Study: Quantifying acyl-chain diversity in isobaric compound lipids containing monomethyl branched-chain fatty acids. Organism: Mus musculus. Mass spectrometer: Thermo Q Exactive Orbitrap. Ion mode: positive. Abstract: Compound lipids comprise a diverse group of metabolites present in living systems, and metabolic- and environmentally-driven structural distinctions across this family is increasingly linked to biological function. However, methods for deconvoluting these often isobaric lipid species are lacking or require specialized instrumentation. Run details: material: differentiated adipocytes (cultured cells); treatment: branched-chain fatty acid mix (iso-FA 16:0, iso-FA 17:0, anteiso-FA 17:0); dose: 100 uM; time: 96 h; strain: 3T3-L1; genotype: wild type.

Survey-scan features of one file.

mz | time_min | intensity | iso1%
778.6938 | 24.61 | 3.3e5 | 46
924.7944 | 24.62 | 7.6e5 | 46
927.8195 | 24.62 | 3.4e5 | -
1640.3978 | 24.62 | 3.3e5 | 93
980.8629 | 24.62 | 2.7e5 | -
938.8151 | 24.62 | 2.1e5 | -
901.7235 | 24.63 | 1.5e6 | 57
1603.3849 | 24.63 | 1.5e6 | -
940.8296 | 24.63 | 3.9e5 | 68
891.6825 | 24.63 | 3.1e5 | -
952.8332 | 24.63 | 2.7e5 | 53
802.6884 | 24.63 | 2.5e5 | -
502.3733 | 24.63 | 2.5e5 | -
1678.4122 | 24.63 | 2.1e5 | -
794.6457 | 24.65 | 8.6e5 | 48
1577.3689 | 24.65 | 6.2e5 | -
816.6540 | 24.65 | 6.2e5 | -
794.7842 | 24.65 | 5.7e5 | -
954.8474 | 24.65 | 4.8e5 | -
893.6815 | 24.65 | 4.5e5 | 77
1605.3921 | 24.65 | 3.7e5 | -
794.6611 | 24.66 | 6.1e5 | -
934.7832 | 24.68 | 7.3e5 | 65
773.6627 | 24.68 | 5.7e5 | -
699.5947 | 24.68 | 2.6e5 | -
839.7880 | 24.69 | 5.1e5 | -
765.5762 | 24.69 | 2.2e5 | -
1680.4297 | 24.71 | 1.8e6 | 116
829.7254 | 24.72 | 1.2e6 | 53
211.6869 | 24.72 | 5.1e5 | -
678.4777 | 24.72 | 3.7e5 | -
561.4871 | 24.73 | 1.5e6 | 29
311.2575 | 24.75 | 6.1e5 | -
237.2209 | 24.76 | 4.3e5 | -
205.1831 | 24.78 | 1.1e6 | -
205.4340 | 24.78 | 5.4e5 | -
546.3991 | 24.78 | 3.7e5 | -
1623.4422 | 24.79 | 1.1e6 | 61
1598.4308 | 24.79 | 8.1e5 | -
820.8647 | 24.81 | 1.3e6 | -
816.6534 | 24.81 | 7.7e5 | -
928.8350 | 24.82 | 6.2e5 | -
1576.3695 | 24.83 | 1.2e6 | 101
509.4554 | 24.83 | 8.2e5 | -
867.8086 | 24.83 | 7.3e5 | -
445.1193 | 24.83 | 3.5e5 | -
502.3732 | 24.83 | 3.2e5 | -
495.4397 | 24.85 | 1.3e6 | 36
1550.3506 | 24.86 | 4.5e5 | -
815.6529 | 24.88 | 1.4e6 | -
773.6639 | 24.88 | 1.4e6 | 42
552.5055 | 24.88 | 7.2e5 | -
863.7061 | 24.88 | 6.7e5 | -
573.4874 | 24.88 | 4.7e5 | -
313.2731 | 24.88 | 4.6e5 | -
882.8101 | 24.88 | 4.5e5 | -
785.7304 | 24.88 | 3.4e5 | -
825.7740 | 24.89 | 8.2e5 | -
942.8479 | 24.89 | 8.2e5 | 66
1591.3830 | 24.90 | 3.0e5 | -
1642.4114 | 24.92 | 9.4e5 | 114
1616.3972 | 24.92 | 8.7e5 | 140
914.8163 | 24.92 | 3.8e5 | -
901.7239 | 24.93 | 5.9e5 | -
907.6957 | 24.93 | 4.2e5 | -
956.8642 | 24.93 | 4.2e5 | -
857.6854 | 24.95 | 7.9e5 | -
834.6247 | 24.95 | 6.0e5 | -
1668.4270 | 24.95 | 4.5e5 | 133
835.6496 | 24.96 | 7.5e5 | -
936.8019 | 24.96 | 6.0e5 | 52
422.3258 | 24.96 | 2.4e5 | -
889.7241 | 24.98 | 7.5e5 | -
897.6667 | 24.98 | 4.9e5 | -
1651.4715 | 24.98 | 3.6e5 | -
391.2571 | 24.98 | 2.7e5 | -
915.7407 | 24.99 | 4.1e5 | -
792.7080 | 25.00 | 1.7e6 | -
1605.4007 | 25.00 | 1.3e6 | -
809.8047 | 25.02 | 8.9e5 | -
948.8009 | 25.02 | 7.4e5 | 67
808.8394 | 25.02 | 6.4e5 | -
510.4589 | 25.03 | 2.8e5 | -
1683.4482 | 25.05 | 1.6e6 | 47
881.6996 | 25.05 | 1.3e6 | 70
787.6764 | 25.05 | 1.1e6 | 71
781.7101 | 25.05 | 5.7e5 | -
864.7111 | 25.05 | 2.8e5 | -
589.5180 | 25.06 | 1.6e6 | 38
844.7397 | 25.06 | 6.1e5 | -
764.5729 | 25.06 | 5.8e5 | -
664.4586 | 25.06 | 2.7e5 | -
461.3614 | 25.06 | 2.3e5 | -
316.2113 | 25.06 | 2.2e5 | -
435.3211 | 25.08 | 3.7e5 | -
843.7356 | 25.08 | 2.6e5 | -
1682.4455 | 25.09 | 1.3e6 | -
804.7426 | 25.09 | 3.7e5 | -
433.3306 | 25.09 | 3.3e5 | -
573.4872 | 25.09 | 2.1e5 | -
817.7289 | 25.10 | 1.1e6 | -
208.6870 | 25.10 | 6.1e5 | -
901.7248 | 25.10 | 5.8e5 | 88
208.9378 | 25.10 | 3.5e5 | -
858.6870 | 25.10 | 3.0e5 | -
272.1849 | 25.10 | 3.0e5 | -
722.5046 | 25.12 | 3.4e5 | -
1625.4580 | 25.13 | 5.5e5 | 79
683.5990 | 25.15 | 9.5e5 | 59
700.6255 | 25.16 | 1.3e6 | 43
1633.4234 | 25.16 | 8.6e5 | -
202.4339 | 25.16 | 3.2e5 | -
791.7122 | 25.18 | 6.6e5 | -
202.1832 | 25.18 | 6.1e5 | -
1599.4406 | 25.18 | 5.5e5 | 106
452.3209 | 25.18 | 2.6e5 | -
895.8405 | 25.19 | 7.3e5 | -
534.4510 | 25.19 | 4.9e5 | -
877.7269 | 25.20 | 1.5e6 | 59
1578.3817 | 25.20 | 9.6e5 | 94
793.7129 | 25.20 | 7.1e5 | -
807.7296 | 25.20 | 6.2e5 | -
956.8636 | 25.20 | 4.8e5 | 68
780.7047 | 25.20 | 4.0e5 | -
839.7859 | 25.22 | 1.7e6 | 28
1619.4156 | 25.22 | 1.1e6 | -
1592.3957 | 25.22 | 4.7e5 | 72
803.6531 | 25.23 | 6.3e5 | -
936.8011 | 25.25 | 1.4e6 | 63
437.3447 | 25.25 | 1.3e6 | -
451.3605 | 25.25 | 6.6e5 | -
1618.4108 | 25.25 | 6.5e5 | -
891.7400 | 25.25 | 5.8e5 | 73
790.7261 | 25.25 | 4.0e5 | -
852.7108 | 25.25 | 3.3e5 | -
371.3146 | 25.25 | 2.1e5 | -
413.2654 | 25.26 | 1.2e6 | 27
1644.4284 | 25.26 | 9.4e5 | 110
950.8151 | 25.26 | 5.2e5 | 89
778.7280 | 25.26 | 4.7e5 | -
1670.4412 | 25.26 | 4.0e5 | 124
921.7103 | 25.26 | 3.7e5 | -
848.8362 | 25.28 | 1.1e6 | -
752.7118 | 25.28 | 2.8e5 | -
911.6828 | 25.29 | 4.6e5 | -
929.7556 | 25.29 | 3.5e5 | -
502.3731 | 25.29 | 2.7e5 | -
880.7754 | 25.31 | 2.9e5 | -
591.5329 | 25.31 | 2.4e5 | -
848.6832 | 25.32 | 1.8e6 | -
848.7014 | 25.32 | 1.0e6 | -
399.3458 | 25.32 | 2.3e5 | -
765.5765 | 25.32 | 2.3e5 | -
903.7410 | 25.33 | 8.6e5 | 77
909.8582 | 25.33 | 6.1e5 | -
579.5251 | 25.33 | 3.8e5 | -
915.7402 | 25.33 | 3.8e5 | -
535.5057 | 25.33 | 2.6e5 | -
885.6656 | 25.33 | 2.5e5 | -
805.7267 | 25.35 | 6.9e5 | -
520.4352 | 25.35 | 3.0e5 | -
750.5572 | 25.35 | 2.8e5 | -
205.9379 | 25.35 | 2.8e5 | -
895.8427 | 25.36 | 1.2e6 | -
1628.4748 | 25.36 | 6.4e5 | 62
868.7745 | 25.38 | 5.3e5 | -
1606.4109 | 25.38 | 5.0e5 | 134
422.3256 | 25.38 | 2.5e5 | -
895.7143 | 25.39 | 1.4e6 | 51
915.8113 | 25.39 | 7.8e5 | -
928.8300 | 25.39 | 3.1e5 | -
875.8763 | 25.40 | 1.1e6 | -
868.8220 | 25.40 | 9.2e5 | -
882.8359 | 25.40 | 4.8e5 | -
218.6948 | 25.40 | 2.7e5 | -
589.5180 | 25.42 | 5.9e5 | -
1710.4717 | 25.43 | 8.8e5 | 147
546.3993 | 25.43 | 4.5e5 | -
316.2109 | 25.45 | 3.6e5 | -
829.7959 | 25.46 | 1.4e6 | -
1679.5054 | 25.46 | 1.1e6 | 86
212.1908 | 25.46 | 8.9e5 | -
832.7439 | 25.46 | 8.9e5 | -
938.8148 | 25.46 | 7.5e5 | -
881.7797 | 25.48 | 5.8e5 | -
212.4417 | 25.48 | 4.2e5 | -
1653.4886 | 25.51 | 1.6e6 | 92
806.7254 | 25.51 | 9.9e5 | -
831.7414 | 25.51 | 9.7e5 | -
939.8196 | 25.51 | 7.0e5 | -
313.2728 | 25.51 | 5.9e5 | -
1627.4716 | 25.52 | 1.5e6 | -
205.6870 | 25.52 | 1.1e6 | 20
909.8574 | 25.52 | 1.1e6 | -
805.7291 | 25.52 | 9.6e5 | -
906.7572 | 25.52 | 3.1e5 | -
792.7430 | 25.53 | 7.7e5 | 59
205.9379 | 25.53 | 5.9e5 | -
525.4776 | 25.55 | 7.2e5 | -
663.4526 | 25.55 | 5.9e5 | -
237.2208 | 25.55 | 3.2e5 | -
521.4922 | 25.56 | 6.5e5 | -
892.7427 | 25.56 | 4.0e5 | -
433.3302 | 25.56 | 3.2e5 | -
1621.4311 | 25.58 | 8.0e5 | -
1646.4429 | 25.59 | 1.2e6 | 123
817.6693 | 25.59 | 9.1e5 | 49
1580.3952 | 25.59 | 5.2e5 | -
804.7428 | 25.61 | 1.5e6 | 45
1672.4588 | 25.61 | 9.8e5 | 145
547.4711 | 25.61 | 9.7e5 | -
495.4763 | 25.61 | 3.0e5 | -
899.7865 | 25.63 | 5.2e5 | -
521.4558 | 25.63 | 4.3e5 | -
1675.4672 | 25.63 | 4.2e5 | -
894.7919 | 25.63 | 4.1e5 | 67
502.3730 | 25.63 | 3.6e5 | -
1698.4734 | 25.63 | 3.6e5 | 123
778.7264 | 25.65 | 4.7e5 | -
215.6948 | 25.65 | 3.5e5 | -
215.9456 | 25.65 | 2.3e5 | -
862.7145 | 25.68 | 1.2e6 | -
846.7539 | 25.69 | 1.7e6 | 61
794.7215 | 25.69 | 1.6e6 | -
818.7232 | 25.69 | 1.2e6 | -
905.7568 | 25.69 | 5.9e5 | -
1681.5216 | 25.69 | 4.9e5 | -
926.7028 | 25.69 | 3.1e5 | -
664.4571 | 25.69 | 2.9e5 | -
209.1909 | 25.71 | 6.1e5 | -
209.4417 | 25.71 | 3.4e5 | -
1655.5046 | 25.72 | 1.0e6 | 94
899.6819 | 25.72 | 4.8e5 | -
959.8811 | 25.73 | 1.0e6 | -
795.7259 | 25.73 | 6.5e5 | -
806.7220 | 25.73 | 5.1e5 | -
1629.4880 | 25.73 | 3.7e5 | -
906.7570 | 25.73 | 3.4e5 | -
1634.4444 | 25.75 | 1.6e6 | 110
973.8973 | 25.75 | 1.1e6 | -
909.7199 | 25.75 | 4.8e5 | 74
929.8277 | 25.75 | 2.5e5 | -
916.8308 | 25.76 | 1.7e6 | 52
831.6845 | 25.76 | 9.0e5 | 57
520.4356 | 25.76 | 4.6e5 | -
202.6870 | 25.76 | 2.4e5 | -
589.5179 | 25.78 | 1.8e6 | 58
882.7902 | 25.78 | 1.2e6 | 74
972.8929 | 25.78 | 1.1e6 | -
603.5336 | 25.78 | 7.6e5 | 44
856.7741 | 25.78 | 6.9e5 | -
950.8153 | 25.78 | 3.9e5 | -
1608.4261 | 25.78 | 3.9e5 | -
960.8861 | 25.78 | 3.5e5 | -
949.8873 | 25.78 | 3.3e5 | -
863.8552 | 25.79 | 8.4e5 | -
862.6736 | 25.79 | 5.9e5 | -
952.8300 | 25.79 | 4.0e5 | -
1712.4907 | 25.81 | 1.2e6 | 115
863.7002 | 25.81 | 1.1e6 | -
863.9004 | 25.81 | 3.8e5 | -
452.3211 | 25.81 | 3.0e5 | -
834.7521 | 25.82 | 1.6e6 | -
808.7373 | 25.82 | 1.2e6 | -
821.7418 | 25.82 | 1.2e6 | -
832.7747 | 25.82 | 8.9e5 | 81
561.5232 | 25.82 | 5.5e5 | 42
845.7569 | 25.82 | 4.0e5 | -
924.7995 | 25.85 | 6.3e5 | 49
869.7806 | 25.88 | 5.6e5 | -
899.6821 | 25.88 | 3.5e5 | -
533.4919 | 25.88 | 3.1e5 | -
523.5074 | 25.88 | 2.5e5 | -
751.5595 | 25.88 | 2.2e5 | -
1674.4765 | 25.89 | 1.2e6 | 131
836.6393 | 25.89 | 6.0e5 | -
1700.4880 | 25.89 | 5.8e5 | -
819.7426 | 25.89 | 5.7e5 | -
371.3146 | 25.89 | 2.3e5 | -
579.5342 | 25.91 | 1.3e6 | 51
1669.5200 | 25.91 | 4.0e5 | -
789.7323 | 25.92 | 4.5e5 | -
1635.4486 | 25.94 | 1.7e6 | 65
1648.4606 | 25.94 | 1.1e6 | 123
818.7592 | 25.94 | 9.7e5 | -
202.6871 | 25.94 | 2.9e5 | -
536.4753 | 25.94 | 2.5e5 | -
831.6833 | 25.95 | 1.4e6 | 62
1608.4291 | 25.95 | 9.3e5 | 113
507.4766 | 25.95 | 4.0e5 | -
1631.4966 | 25.95 | 2.9e5 | -
272.1849 | 25.95 | 2.4e5 | -
824.6875 | 25.96 | 4.4e5 | -
561.4872 | 25.96 | 2.8e5 | -
871.7936 | 25.96 | 2.7e5 | -
830.7287 | 25.98 | 1.7e6 | -
810.8171 | 25.98 | 1.3e6 | 37
536.5112 | 25.98 | 1.0e6 | -
1701.4920 | 25.98 | 4.9e5 | 78
1622.4455 | 25.98 | 4.9e5 | 115
509.4922 | 25.99 | 9.9e5 | 40
940.8313 | 25.99 | 6.5e5 | 61
879.7405 | 25.99 | 3.4e5 | 71
763.7156 | 25.99 | 2.4e5 | -
535.4721 | 26.01 | 4.9e5 | -
819.7630 | 26.01 | 3.0e5 | -
722.5043 | 26.01 | 2.8e5 | -
884.7635 | 26.01 | 2.2e5 | -
792.7430 | 26.02 | 7.6e5 | 73
422.3257 | 26.02 | 3.5e5 | -
940.7174 | 26.02 | 2.1e5 | -
938.8160 | 26.04 | 3.8e5 | -
851.7188 | 26.05 | 6.5e5 | -
699.5946 | 26.05 | 2.1e5 | -
850.6752 | 26.06 | 7.7e5 | 54
952.8323 | 26.06 | 5.1e5 | 71
919.7725 | 26.06 | 3.1e5 | -
913.6981 | 26.06 | 3.0e5 | 67
754.7268 | 26.06 | 2.7e5 | -
850.8533 | 26.08 | 1.7e6 | -
958.8788 | 26.08 | 9.7e5 | 73
858.7492 | 26.08 | 6.3e5 | -
852.8764 | 26.08 | 4.3e5 | -
850.9417 | 26.08 | 3.0e5 | -
942.8422 | 26.08 | 2.9e5 | 59
506.4196 | 26.08 | 2.6e5 | -
765.5767 | 26.08 | 2.3e5 | -
413.2655 | 26.09 | 1.7e6 | -
930.8466 | 26.09 | 1.7e6 | 68
972.8946 | 26.09 | 1.2e6 | 76
986.9099 | 26.09 | 1.0e6 | 65
944.8615 | 26.09 | 7.4e5 | -
883.7968 | 26.09 | 7.4e5 | -
923.7427 | 26.09 | 6.3e5 | -
896.8063 | 26.09 | 5.7e5 | 70
537.5229 | 26.09 | 5.4e5 | -
931.7717 | 26.09 | 2.9e5 | 55
818.7231 | 26.11 | 1.7e6 | -
806.7234 | 26.11 | 1.3e6 | -
796.7368 | 26.11 | 1.3e6 | 52
792.7064 | 26.11 | 1.2e6 | -
860.7724 | 26.11 | 8.0e5 | -
832.7355 | 26.11 | 7.7e5 | -
565.5659 | 26.11 | 2.3e5 | -
869.8274 | 26.11 | 2.3e5 | -
391.3100 | 26.12 | 2.9e5 | -
845.6986 | 26.14 | 1.3e6 | -
928.8303 | 26.14 | 1.2e6 | 80
911.8722 | 26.14 | 3.6e5 | -
1658.5235 | 26.14 | 3.6e5 | -
1636.4613 | 26.15 | 7.9e5 | 118
859.7728 | 26.15 | 4.5e5 | -
847.7034 | 26.15 | 3.9e5 | -
939.7142 | 26.15 | 3.4e5 | -
883.8396 | 26.15 | 2.6e5 | -
206.1910 | 26.15 | 2.5e5 | -
1740.5223 | 26.17 | 1.0e6 | 97
870.7929 | 26.17 | 6.5e5 | 68
846.7904 | 26.17 | 5.3e5 | -
219.1987 | 26.17 | 3.0e5 | -
908.8081 | 26.18 | 6.5e5 | 83
577.4715 | 26.19 | 3.2e5 | -
833.7597 | 26.21 | 5.8e5 | -
461.3618 | 26.21 | 3.2e5 | -
1714.5081 | 26.22 | 1.8e6 | 122
1729.5241 | 26.22 | 4.8e5 | -
913.6988 | 26.22 | 4.5e5 | -
438.3481 | 26.22 | 2.6e5 | -
848.7697 | 26.24 | 1.2e6 | -
851.8565 | 26.24 | 1.2e6 | -
1683.5338 | 26.24 | 7.2e5 | 126
605.5483 | 26.24 | 4.3e5 | -
923.7283 | 26.24 | 4.1e5 | -
212.9457 | 26.24 | 2.8e5 | -
882.7911 | 26.25 | 1.3e6 | 82
212.6949 | 26.25 | 5.8e5 | -
547.5077 | 26.25 | 2.5e5 | -
1702.5079 | 26.27 | 1.1e6 | 116
858.7894 | 26.28 | 3.1e5 | -
316.2111 | 26.28 | 2.9e5 | -
915.8190 | 26.30 | 1.2e6 | -
549.5230 | 26.30 | 8.9e5 | 51
550.4905 | 26.30 | 5.8e5 | -
575.5028 | 26.31 | 7.0e5 | -
576.5060 | 26.31 | 5.0e5 | -
1657.5180 | 26.31 | 4.4e5 | 127
206.4419 | 26.31 | 2.7e5 | -
822.7874 | 26.31 | 2.6e5 | -
1650.4769 | 26.32 | 1.4e6 | 83
206.1911 | 26.32 | 4.7e5 | -
855.8054 | 26.34 | 7.8e5 | -
523.4716 | 26.34 | 4.6e5 | -
974.9098 | 26.35 | 1.4e6 | 69
832.7744 | 26.35 | 1.3e6 | 60
1631.5057 | 26.35 | 6.4e5 | 110
777.7320 | 26.35 | 4.8e5 | 69
912.7479 | 26.35 | 4.5e5 | -
824.6425 | 26.35 | 4.4e5 | -
1705.5142 | 26.35 | 3.1e5 | -
535.4721 | 26.35 | 2.2e5 | -
